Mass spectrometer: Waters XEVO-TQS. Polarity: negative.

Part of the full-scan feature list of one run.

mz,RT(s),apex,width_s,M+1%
241.034,748,2.1e6,37,-
498.503,748,2.1e6,16,-
265.297,751,3.6e6,108,-
420.983,751,3.0e6,161,-
265.361,751,2.9e6,45,-
420.663,751,2.7e6,47,-
256.783,751,2.5e6,113,-
176.886,751,2.4e6,105,-
398.835,751,2.4e6,40,-
220.996,751,2.3e6,61,-
199.229,751,2.2e6,24,-
425.080,751,2.2e6,13,-
281.045,751,2.2e6,29,-
452.350,751,1.8e6,21,-
118.817,754,6.2e6,124,-
196.924,754,5.0e6,84,-
311.005,754,3.7e6,192,-
154.414,754,3.5e6,116,-
420.855,754,3.5e6,145,-
116.961,754,2.9e6,11,-
310.749,754,2.7e6,113,-
116.704,754,2.2e6,18,-
170.932,754,2.1e6,21,-
576.532,754,1.9e6,26,-
256.911,754,1.9e6,66,-
172.852,756,9.4e6,105,-
135.783,756,3.6e6,129,-
338.661,756,2.9e6,105,-
197.308,756,2.8e6,16,-
177.014,756,2.7e6,32,-
498.887,756,2.2e6,97,-
292.825,756,2.0e6,40,-
172.596,759,7.1e6,45,-
135.911,759,3.9e6,126,-
256.462,759,3.3e6,111,-
278.805,759,3.1e6,29,-
293.145,759,2.9e6,21,-
339.045,759,2.9e6,203,-
220.676,759,2.4e6,58,-
176.566,759,2.3e6,37,-
424.824,759,2.2e6,45,-
184.760,759,2.0e6,18,-
264.977,762,5.7e6,90,-
196.668,762,5.0e6,55,-
324.833,762,4.1e6,124,-
338.917,762,3.7e6,108,-
297.114,762,2.5e6,24,-
264.529,762,2.3e6,26,-
155.118,764,4.7e6,158,-
264.721,764,3.4e6,53,-
339.173,764,3.2e6,21,-
297.050,764,2.8e6,24,-
284.374,764,2.5e6,69,-
198.909,764,2.4e6,40,-
135.655,767,4.8e6,13,-
284.310,767,3.0e6,71,-
420.599,767,3.0e6,98,-
199.101,767,2.7e6,105,-
479.555,767,2.6e6,34,-
176.758,767,2.5e6,42,-
117.217,767,2.2e6,37,-
632.540,767,1.9e6,26,-
238.729,767,1.8e6,21,-
339.237,769,3.5e6,121,-
479.491,769,2.7e6,66,-
241.226,769,2.5e6,24,-
451.646,769,1.5e6,18,-
172.404,772,5.2e6,82,-
179.767,772,3.3e6,140,-
293.209,772,2.8e6,21,-
399.219,772,2.7e6,29,-
311.390,772,2.3e6,50,-
293.337,772,2.2e6,34,-
116.769,775,3.7e6,84,-
180.023,775,3.6e6,221,-
310.877,775,3.5e6,53,-
176.822,775,2.9e6,121,-
421.368,775,2.2e6,24,-
276.948,775,1.9e6,18,-
172.724,777,7.8e6,40,-
172.468,777,6.3e6,84,-
498.567,777,3.2e6,132,-
233.031,777,2.5e6,40,-
146.923,777,2.1e6,37,-
298.906,777,1.9e6,16,-
154.734,780,6.0e6,121,-
399.027,780,3.4e6,21,-
310.685,780,3.3e6,126,-
232.839,780,2.7e6,13,-
398.963,780,2.5e6,32,-
141.353,780,2.1e6,29,-
174.709,780,2.0e6,18,-
338.981,783,3.2e6,208,-
172.340,783,2.9e6,103,-
176.950,783,2.7e6,58,-
480.195,783,2.5e6,42,-
292.889,783,2.5e6,13,-
278.933,783,2.3e6,18,-
156.847,785,4.4e6,47,-
199.037,785,3.0e6,82,-
220.932,785,2.8e6,40,-
283.926,785,2.4e6,50,-
157.295,785,2.4e6,24,-
232.647,785,1.9e6,45,-
268.818,785,1.9e6,21,-
265.105,788,3.0e6,16,-
156.463,788,2.9e6,26,-
197.308,788,2.6e6,18,-
232.519,788,1.6e6,18,-
173.108,791,7.7e6,103,-
338.853,791,3.3e6,124,-
280.917,791,2.6e6,40,-
176.694,791,2.4e6,50,-
220.868,791,2.4e6,66,-
151.405,791,2.3e6,47,-
339.365,791,1.9e6,24,-
339.429,791,1.5e6,32,-
284.182,793,3.9e6,97,-
220.740,793,2.4e6,26,-
254.414,793,2.3e6,24,-
240.842,793,2.3e6,18,-
398.643,793,2.1e6,69,-
297.178,796,2.8e6,26,-
154.478,798,3.6e6,192,-
284.118,798,2.8e6,134,-
299.226,798,2.2e6,21,-
398.579,798,1.9e6,29,-
136.040,801,4.1e6,58,-
310.621,801,3.3e6,74,-
255.822,801,3.0e6,166,-
147.115,801,2.8e6,26,-
396.978,801,2.5e6,24,-
296.922,801,2.0e6,42,-
177.206,804,2.5e6,26,-
252.813,804,2.2e6,18,-
339.173,804,2.1e6,16,-
256.590,806,2.7e6,140,-
257.103,806,2.6e6,42,-
292.953,806,2.5e6,50,-
353.064,806,2.4e6,18,-
179.575,806,2.4e6,24,-
238.857,806,2.1e6,32,-
268.946,806,2.1e6,26,-
179.639,809,2.1e6,34,-
116.512,809,2.0e6,37,-
576.340,809,1.9e6,34,-
198.973,812,2.3e6,32,-
451.582,812,2.2e6,24,-
147.051,812,2.0e6,32,-
253.069,812,2.0e6,26,-
173.300,814,3.6e6,129,-
147.179,814,2.9e6,69,-
116.704,814,2.7e6,37,-
237.193,814,2.6e6,58,-
236.553,814,2.4e6,18,-
265.297,814,2.4e6,18,-
256.655,814,2.4e6,74,-
116.640,817,3.1e6,29,-
116.576,817,2.2e6,29,-
398.899,817,1.9e6,21,-
281.109,817,1.8e6,26,-
399.027,817,1.7e6,24,-
339.237,820,3.1e6,26,-
296.858,820,2.3e6,69,-
174.453,820,2.0e6,18,-
398.835,820,1.9e6,26,-
297.050,820,1.8e6,29,-
310.749,820,1.8e6,18,-
117.153,822,2.8e6,82,-
396.978,822,2.6e6,21,-
238.921,822,2.5e6,18,-
293.081,822,1.9e6,53,-
283.926,825,2.5e6,32,-
232.711,825,2.2e6,21,-
217.987,825,2.2e6,16,-
232.775,825,2.0e6,16,-
310.813,827,2.6e6,29,-
176.758,827,2.3e6,37,-
498.695,827,2.2e6,40,-
338.661,827,2.2e6,53,-
280.981,827,2.0e6,21,-
256.718,827,1.9e6,21,-
202.942,827,1.6e6,18,-
256.526,830,3.0e6,190,-
310.877,830,2.7e6,40,-
498.439,830,2.6e6,34,-
192.763,830,2.6e6,16,-
135.655,830,2.2e6,61,-
256.975,830,2.0e6,13,-
398.963,830,1.8e6,16,-
270.803,833,3.2e6,13,-
499.079,833,2.9e6,40,-
233.031,833,2.2e6,26,-
325.089,835,3.1e6,47,-
314.718,835,2.6e6,21,-
146.539,835,2.4e6,26,-
158.768,835,2.2e6,26,-
76.625,835,2.1e6,32,-
353.000,835,1.9e6,45,-
238.729,835,1.9e6,42,-
